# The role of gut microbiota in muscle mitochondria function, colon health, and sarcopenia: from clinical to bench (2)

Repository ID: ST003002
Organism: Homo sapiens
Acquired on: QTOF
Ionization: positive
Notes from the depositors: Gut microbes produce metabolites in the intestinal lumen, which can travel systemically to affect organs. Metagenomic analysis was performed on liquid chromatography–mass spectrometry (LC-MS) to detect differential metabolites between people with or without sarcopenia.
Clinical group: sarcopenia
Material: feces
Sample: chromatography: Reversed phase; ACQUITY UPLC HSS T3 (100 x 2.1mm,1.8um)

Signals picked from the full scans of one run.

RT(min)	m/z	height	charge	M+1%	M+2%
12.60	74.931	4.0e2	-	-	-
12.61	102.969	4.4e2	-	-	-
12.61	71.953	2.9e2	-	-	-
12.65	145.008	2.6e2	-	-	-
12.68	94.040	5.1e2	-	-	-
12.71	100.076	3.7e2	-	-	-
12.79	185.115	2.9e2	-	-	-
12.79	81.938	2.9e2	-	-	-
12.80	142.938	4.9e2	-	-	-
12.81	218.974	4.0e2	-	-	-
12.85	136.922	1.3e3	-	-	-
12.86	194.963	4.5e2	-	-	-
12.86	108.451	3.2e2	-	-	-
12.87	84.082	2.8e2	-	-	-
12.88	145.008	2.9e2	-	-	-
12.88	130.159	2.3e2	-	-	-
12.95	87.938	8.4e2	-	-	-
12.95	186.034	3.1e2	-	-	-
12.95	144.982	1.0e3	-	-	-
12.95	116.437	5.4e2	-	-	-
12.97	130.966	3.6e2	-	-	-
12.99	56.965	3.4e2	-	-	-
13.02	189.992	3.4e2	-	-	-
13.02	190.943	3.1e2	-	-	-
13.03	71.953	3.6e2	-	-	-
13.13	170.982	2.9e2	-	-	-
13.15	100.957	4.3e2	-	-	-
13.15	56.966	3.0e2	-	-	-
13.16	194.963	2.6e2	-	-	-
13.19	234.890	3.3e2	-	-	-
13.20	115.956	4.5e2	-	-	-
13.20	90.935	4.0e2	-	-	-
13.21	305.911	3.1e2	-	-	-
13.21	309.875	2.4e2	-	-	-
13.29	160.949	2.8e2	-	-	-
13.32	91.015	3.9e2	-	-	-
13.34	99.925	3.4e2	-	-	-
13.35	159.032	3.3e2	-	-	-
13.35	85.943	3.2e2	-	-	-
13.39	131.974	3.1e2	-	-	-
13.43	116.437	3.6e2	-	-	-
13.44	234.890	3.6e2	-	-	-
13.45	233.003	3.3e2	-	-	-
13.45	99.924	2.7e2	-	-	-
13.47	71.930	2.5e2	-	-	-
13.48	217.038	3.1e2	-	-	-
13.51	55.934	3.0e2	-	-	-
13.52	371.941	2.9e2	-	-	-
13.52	148.976	2.9e2	-	-	-
13.54	131.974	3.6e2	-	-	-
13.54	116.927	3.5e2	-	-	-
13.57	137.987	3.0e2	-	-	-
13.61	100.974	3.6e2	-	-	-
13.61	113.951	2.9e2	-	-	-
13.62	80.948	2.8e2	-	-	-
13.62	191.972	2.6e2	-	-	-
13.64	101.008	3.4e2	-	-	-
13.64	158.967	2.4e2	-	-	-
13.64	118.910	2.7e2	-	-	-
13.68	183.953	3.0e2	-	-	-
13.73	234.890	3.6e2	-	-	-
13.75	55.934	3.0e2	-	-	-
13.75	170.982	3.0e2	-	-	-
13.78	240.987	2.9e2	-	-	-
13.79	84.000	2.4e2	-	-	-
13.80	94.040	3.9e2	-	-	-
13.82	233.003	3.5e2	-	-	-
13.87	84.081	2.4e2	-	-	-
13.88	194.962	2.9e2	-	-	-
13.89	371.942	3.1e2	-	-	-
13.89	234.889	3.0e2	-	-	-
13.93	100.974	3.9e2	-	-	-
13.93	127.074	2.7e2	-	-	-
